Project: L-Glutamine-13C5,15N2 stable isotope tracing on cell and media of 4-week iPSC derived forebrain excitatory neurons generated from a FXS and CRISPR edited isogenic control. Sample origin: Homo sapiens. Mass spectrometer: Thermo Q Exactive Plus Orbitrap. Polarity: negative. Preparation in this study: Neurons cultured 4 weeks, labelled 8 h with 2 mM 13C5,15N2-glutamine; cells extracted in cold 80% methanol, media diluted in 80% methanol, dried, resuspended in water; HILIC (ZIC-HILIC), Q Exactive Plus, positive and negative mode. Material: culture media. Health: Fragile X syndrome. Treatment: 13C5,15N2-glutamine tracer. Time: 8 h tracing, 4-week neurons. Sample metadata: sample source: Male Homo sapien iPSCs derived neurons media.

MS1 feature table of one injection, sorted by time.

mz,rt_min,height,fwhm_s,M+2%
188.094,5.16,2.6e5,10,-
230.068,5.16,2.6e5,5,-
190.062,5.16,2.5e5,7,-
267.101,5.16,2.5e5,4,-
180.077,5.16,2.5e5,9,-
232.084,5.16,2.4e5,5,-
162.030,5.16,2.4e5,9,-
244.084,5.16,2.4e5,4,-
207.088,5.16,2.4e5,6,-
223.073,5.16,2.3e5,4,-
218.068,5.16,2.3e5,7,-
246.100,5.16,2.2e5,5,-
269.116,5.16,2.2e5,5,-
264.101,5.16,2.2e5,6,-
222.078,5.16,2.2e5,5,-
266.116,5.16,2.1e5,4,-
189.041,5.16,2.1e5,7,-
108.032,5.16,2.1e5,7,-
153.030,5.16,2.1e5,11,-
110.071,5.16,2.1e5,30,-
226.110,5.16,2.0e5,4,-
187.073,5.16,2.0e5,7,-
278.116,5.16,2.0e5,4,-
282.111,5.16,1.9e5,3,-
217.084,5.16,1.9e5,7,-
214.110,5.16,1.8e5,6,-
216.053,5.16,1.8e5,6,-
170.072,5.16,1.8e5,7,-
152.082,5.16,1.7e5,34,-
249.090,5.16,1.7e5,7,-
192.077,5.16,1.7e5,7,-
239.068,5.16,1.7e5,7,-
253.121,5.16,1.6e5,7,-
231.089,5.16,1.6e5,8,-
296.127,5.16,1.6e5,3,-
258.100,5.16,1.6e5,4,-
209.949,5.19,3.8e5,10,-
76.003,5.21,2.5e5,6,-
104.024,5.23,1.6e5,6,-
197.076,5.26,5.5e5,27,-
237.063,5.28,2.4e5,4,-
225.089,5.31,3.3e5,3,-
228.089,5.31,2.8e5,2,-
255.100,5.31,2.4e5,3,-
237.209,5.31,2.2e5,11,-
253.085,5.31,1.7e5,3,-
81.044,5.33,9.9e5,10,-
114.018,5.33,2.4e5,7,-
148.051,5.35,1.3e6,10,-
136.051,5.35,1.0e6,13,-
122.035,5.35,1.0e6,13,-
173.046,5.35,6.4e5,7,-
235.076,5.35,4.4e5,3,-
228.089,5.35,3.1e5,3,-
159.030,5.35,3.1e5,8,-
108.038,5.35,3.0e5,7,-
117.019,5.35,2.9e5,8,-
242.105,5.35,2.6e5,4,-
230.105,5.35,2.6e5,4,-
224.094,5.35,2.6e5,3,-
243.100,5.35,2.5e5,6,-
241.084,5.35,2.5e5,6,-
146.054,5.35,2.3e5,7,-
199.062,5.35,2.2e5,10,-
251.105,5.35,2.2e5,6,-
115.029,5.35,2.1e5,8,-
252.101,5.35,2.1e5,6,-
118.004,5.35,2.0e5,6,-
162.030,5.35,2.0e5,6,-
223.074,5.35,2.0e5,6,-
232.084,5.35,2.0e5,7,-
226.073,5.35,1.8e5,9,-
253.086,5.35,1.8e5,3,-
267.100,5.35,1.7e5,14,-
236.973,5.38,2.6e5,10,-
76.003,5.38,2.0e5,8,-
94.003,5.38,1.9e5,6,-
128.034,5.40,1.1e6,10,-
79.955,5.42,6.7e5,17,-
237.072,5.42,1.8e5,14,-
435.176,5.45,6.0e5,18,-
448.180,5.45,1.9e5,48,-
121.028,5.47,5.9e5,35,-
238.090,5.49,1.0e6,25,-
79.955,5.49,9.6e5,8,-
299.092,5.49,2.0e5,10,-
81.044,5.52,8.6e5,7,-
237.082,5.52,1.1e6,25,-
259.074,5.52,9.5e5,55,-
237.056,5.52,1.6e5,14,-
237.079,5.54,1.2e6,28,-
237.210,5.54,3.3e5,17,-
240.090,5.55,7.0e5,28,-
235.076,5.55,6.3e5,4,-
89.023,5.56,1.4e6,6,-
76.969,5.56,6.3e5,87,-
131.083,5.56,2.7e5,25,-
513.147,5.56,1.6e5,44,-
237.064,5.57,2.4e5,11,-
128.034,5.59,1.1e6,14,-
